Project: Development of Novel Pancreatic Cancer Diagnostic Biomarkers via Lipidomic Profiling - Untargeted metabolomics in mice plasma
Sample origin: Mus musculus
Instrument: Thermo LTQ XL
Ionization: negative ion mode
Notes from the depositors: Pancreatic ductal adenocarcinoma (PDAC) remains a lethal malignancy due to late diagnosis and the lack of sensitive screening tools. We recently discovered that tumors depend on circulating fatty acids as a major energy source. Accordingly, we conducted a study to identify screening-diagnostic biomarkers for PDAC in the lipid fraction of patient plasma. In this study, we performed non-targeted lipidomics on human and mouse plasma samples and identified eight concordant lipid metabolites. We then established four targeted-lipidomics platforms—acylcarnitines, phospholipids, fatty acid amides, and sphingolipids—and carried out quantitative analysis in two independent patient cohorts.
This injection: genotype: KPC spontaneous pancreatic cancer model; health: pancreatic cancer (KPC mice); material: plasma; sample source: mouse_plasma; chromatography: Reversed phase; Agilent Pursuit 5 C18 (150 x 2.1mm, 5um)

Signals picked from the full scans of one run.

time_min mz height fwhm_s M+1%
6.84 207.0 3.1e4 17 -
6.85 187.0 1.2e5 20 -
6.85 175.0 7.3e4 27 -
6.85 850.6 5.7e4 8 57
6.85 513.3 3.2e4 4 -
6.85 425.4 1.6e4 6 -
6.88 762.5 5.9e4 7 48
6.92 115.5 2.5e4 21 -
6.93 582.5 1.0e5 6 44
6.93 356.3 2.8e4 6 -
6.94 826.6 6.3e4 8 51
7.01 738.5 2.4e4 4 -
7.09 802.6 7.6e4 12 43
7.25 187.0 1.4e5 6 -
7.25 175.0 1.2e5 6 -
7.25 207.0 5.3e4 5 -
7.25 746.5 2.3e4 4 -
7.29 173.0 4.2e5 6 -
7.29 193.0 6.1e4 3 -
7.30 111.0 6.0e4 8 -
7.34 521.3 2.3e5 6 -
7.34 411.4 1.5e5 8 -
7.34 257.2 1.3e5 10 -
7.34 169.0 1.1e5 30 -
7.35 113.0 3.4e5 6 -
7.37 469.3 5.8e5 8 -
7.37 495.3 5.6e5 9 -
7.37 271.2 1.3e5 11 -
7.37 115.5 1.2e5 10 -
7.37 146.2 1.1e5 10 -
7.37 423.4 1.0e5 4 -
7.37 77.3 8.3e4 10 -
7.37 828.6 7.8e4 11 -
7.40 355.3 1.1e5 10 -
7.40 243.2 1.1e5 12 -
7.40 439.4 1.1e5 10 -
7.40 453.4 9.8e4 10 -
7.40 229.2 9.0e4 12 -
7.40 93.6 8.1e4 10 -
7.40 722.5 4.3e5 5 43
7.40 470.3 1.8e5 8 -
7.40 496.3 1.6e5 9 -
7.40 515.4 1.5e5 6 -
7.40 299.3 1.5e5 11 -
7.40 285.2 1.3e5 11 -
7.40 327.3 1.3e5 11 -
7.40 313.3 1.2e5 11 -
7.40 115.5 1.2e5 10 -
7.40 341.3 1.1e5 11 -
7.40 369.3 8.9e4 10 -
7.40 383.4 8.3e4 10 -
7.40 425.4 7.4e4 5 -
7.43 748.5 8.4e4 3 -
7.60 173.1 3.5e4 11 -
7.60 812.6 2.4e4 3 -
7.61 816.6 3.1e4 4 -
7.61 187.1 2.2e4 5 -
7.61 669.6 2.0e4 13 -
7.61 171.0 1.7e4 44 -
7.62 138.0 2.3e4 16 -
7.62 201.0 2.0e4 8 -
7.67 778.6 4.3e4 6 45
7.68 878.6 1.8e4 5 -
7.76 115.5 1.8e4 25 -
7.79 251.1 9.4e3 5 -
7.81 804.6 7.7e4 9 47
7.82 77.3 1.4e4 14 -
7.84 160.9 1.3e4 4 -
7.87 93.6 1.4e4 7 -
7.88 103.0 1.6e5 33 -
7.93 572.4 2.6e4 6 -
7.94 854.6 5.3e4 10 53
7.94 766.5 3.2e4 7 -
7.94 495.3 1.4e4 4 -
7.99 160.9 1.6e4 4 -
7.99 145.0 1.3e4 5 -
8.14 742.5 1.4e4 4 -
8.17 187.0 1.1e5 37 -
8.17 145.0 1.7e4 6 -
8.18 175.0 8.8e4 8 -
8.18 207.0 3.5e4 6 -
8.21 193.0 2.8e4 8 -
8.22 830.6 8.9e4 19 48
8.22 160.9 3.2e4 10 -
8.25 201.0 2.7e4 9 -
8.25 138.0 2.5e4 69 -
8.28 669.6 1.9e4 5 -
8.33 249.0 2.4e4 4 -
8.34 299.3 2.6e4 40 -
8.34 155.0 2.2e4 11 -
8.34 181.0 2.1e4 3 -
8.34 139.0 2.0e4 6 -
8.35 159.0 1.9e4 15 -
8.35 145.1 1.9e4 7 -
8.40 199.0 2.5e4 21 -
8.45 201.1 2.5e4 15 -
8.45 103.0 2.5e4 6 -
8.49 193.0 3.3e4 11 -
8.49 160.9 3.3e4 11 -
8.51 856.6 4.9e4 15 41
